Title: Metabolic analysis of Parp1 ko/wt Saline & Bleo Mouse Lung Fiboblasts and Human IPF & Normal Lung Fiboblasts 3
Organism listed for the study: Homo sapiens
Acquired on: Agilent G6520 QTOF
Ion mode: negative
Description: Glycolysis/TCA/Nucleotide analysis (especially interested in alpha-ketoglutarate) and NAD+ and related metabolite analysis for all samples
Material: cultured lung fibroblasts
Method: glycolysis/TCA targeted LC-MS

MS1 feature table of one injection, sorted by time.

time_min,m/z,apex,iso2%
18.54,1034.995,6.9e2,-
18.54,1010.018,6.6e2,-
18.54,887.984,6.3e2,-
18.54,211.931,5.8e2,-
18.54,1005.010,5.7e2,-
18.54,757.983,5.3e2,-
18.54,994.032,5.1e2,-
18.56,325.011,6.9e2,-
18.56,156.942,5.4e2,-
18.56,433.295,5.4e2,-
18.58,132.899,5.4e2,-
18.59,709.944,9.5e2,-
18.59,193.054,9.2e2,-
18.59,284.269,8.0e2,-
18.59,223.022,7.1e2,-
18.59,725.528,6.8e2,-
18.59,999.005,5.6e2,-
18.59,270.942,5.6e2,-
18.61,115.075,9.0e2,-
18.61,227.201,8.6e2,-
18.61,396.861,5.1e2,-
18.63,489.283,7.8e2,-
18.63,337.898,5.8e2,-
18.64,259.922,7.7e2,-
18.64,470.253,6.4e2,-
18.68,116.970,9.5e2,-
18.68,171.101,9.1e2,-
18.68,235.178,6.3e2,-
18.68,195.905,6.1e2,-
18.68,444.243,5.1e2,-
18.69,366.887,7.5e2,-
18.69,472.249,6.2e2,-
18.69,513.295,5.4e2,-
18.69,263.055,5.1e2,-
18.71,284.267,9.5e2,-
18.71,489.274,7.8e2,-
18.71,313.905,6.4e2,-
18.71,156.942,6.0e2,-
18.71,345.082,5.9e2,-
18.71,488.279,5.2e2,-
18.72,211.931,7.2e2,-
18.74,257.923,8.5e2,-
18.74,274.049,7.1e2,-
18.74,470.258,5.3e2,-
18.74,192.069,5.1e2,-
18.77,299.083,9.4e2,-
18.79,191.021,5.4e2,-
18.81,255.091,8.7e2,-
18.81,311.909,6.5e2,-
18.81,212.931,6.2e2,-
18.81,518.045,5.3e2,-
18.81,195.035,5.2e2,-
18.82,257.816,7.0e2,-
18.82,270.935,5.6e2,-
18.84,444.236,6.2e2,-
18.84,470.253,5.5e2,-
18.84,209.065,5.2e2,-
18.86,337.895,5.6e2,-
18.86,329.920,5.1e2,-
18.89,292.890,8.8e2,-
18.89,248.043,8.6e2,-
18.89,176.047,7.5e2,-
18.89,121.029,6.3e2,-
18.89,299.003,6.1e2,-
18.89,177.035,5.0e2,-
18.89,214.916,4.9e2,-
18.89,472.247,4.8e2,-
18.91,129.091,6.6e2,-
18.91,1034.987,5.7e2,-
18.91,160.840,5.7e2,-
18.91,263.052,5.1e2,-
18.92,325.015,8.2e2,-
18.92,211.932,6.7e2,-
18.94,255.821,8.4e2,-
18.94,332.914,8.1e2,-
18.94,345.087,6.7e2,-
18.94,306.075,5.7e2,-
18.96,116.971,7.3e2,-
18.96,314.905,7.1e2,-
18.96,331.917,5.7e2,-
18.97,433.294,6.1e2,-
18.99,501.260,6.0e2,-
18.99,177.040,5.6e2,-
19.01,310.900,7.8e2,-
19.01,156.944,5.6e2,-
19.02,287.910,6.7e2,-
19.02,270.939,4.8e2,-
19.04,121.032,7.6e2,-
19.04,940.003,5.8e2,-
19.07,223.020,7.4e2,-
19.07,263.050,7.3e2,-
19.07,958.327,5.1e2,-
19.07,366.884,4.9e2,-
19.07,212.929,4.8e2,-
19.09,257.928,6.2e2,-
19.09,195.902,5.8e2,-
19.11,121.030,8.0e2,-
19.11,305.017,6.4e2,-
19.11,1046.001,6.3e2,-
19.11,470.250,5.7e2,-
